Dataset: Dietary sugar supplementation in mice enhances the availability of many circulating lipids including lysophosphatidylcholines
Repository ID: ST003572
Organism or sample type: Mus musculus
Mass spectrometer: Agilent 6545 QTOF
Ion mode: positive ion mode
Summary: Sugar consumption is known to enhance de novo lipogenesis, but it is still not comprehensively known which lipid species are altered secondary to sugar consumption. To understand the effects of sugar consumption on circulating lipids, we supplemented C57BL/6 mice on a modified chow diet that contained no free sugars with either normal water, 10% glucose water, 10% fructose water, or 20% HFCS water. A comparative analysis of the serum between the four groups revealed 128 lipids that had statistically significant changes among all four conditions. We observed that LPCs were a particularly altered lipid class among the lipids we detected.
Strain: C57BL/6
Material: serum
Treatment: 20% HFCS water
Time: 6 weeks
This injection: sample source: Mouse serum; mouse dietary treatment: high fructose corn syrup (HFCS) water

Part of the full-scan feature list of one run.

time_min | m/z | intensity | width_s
24.69 | 948.9 | 1.4e3 | 4
24.69 | 974.9 | 1.0e3 | 4
24.69 | 1031.0 | 7.6e2 | 14
24.69 | 895.8 | 6.5e2 | 3
24.69 | 699.6 | 4.7e2 | 2
24.69 | 942.9 | 4.4e2 | 8
24.69 | 478.4 | 3.4e2 | 15
24.69 | 980.6 | 3.2e2 | 9
24.70 | 673.6 | 1.1e3 | 15
24.70 | 908.9 | 6.6e2 | 4
24.70 | 677.6 | 5.0e2 | 4
24.70 | 1013.0 | 3.5e2 | 2
24.70 | 239.2 | 3.5e2 | 12
24.70 | 395.4 | 3.2e2 | 4
24.71 | 591.6 | 9.9e2 | 4
24.71 | 838.8 | 7.2e2 | 5
24.71 | 529.4 | 4.0e2 | 6
24.71 | 1057.0 | 3.9e2 | 11
24.72 | 565.6 | 9.9e2 | 5
24.72 | 1046.0 | 4.1e2 | 5
24.72 | 227.2 | 3.4e2 | 8
24.73 | 916.9 | 1.7e3 | 7
24.73 | 943.9 | 4.4e2 | 5
24.73 | 1048.0 | 2.7e2 | 2
24.74 | 151.1 | 8.9e2 | 4
24.74 | 721.7 | 5.7e2 | 10
24.74 | 672.5 | 5.3e2 | 8
24.74 | 593.6 | 3.3e2 | 3
24.74 | 163.1 | 1.7e3 | 2
24.74 | 986.9 | 9.6e2 | 9
24.74 | 663.5 | 5.1e2 | 11
24.74 | 440.4 | 4.8e2 | 156
24.74 | 218.2 | 4.0e2 | 4
24.74 | 932.9 | 2.8e2 | 4
24.75 | 285.3 | 1.1e3 | 5
24.75 | 261.3 | 9.6e2 | 6
24.75 | 159.1 | 8.4e2 | 6
24.75 | 299.3 | 7.4e2 | 8
24.75 | 1006.0 | 5.5e2 | 14
24.75 | 429.4 | 3.6e2 | 2
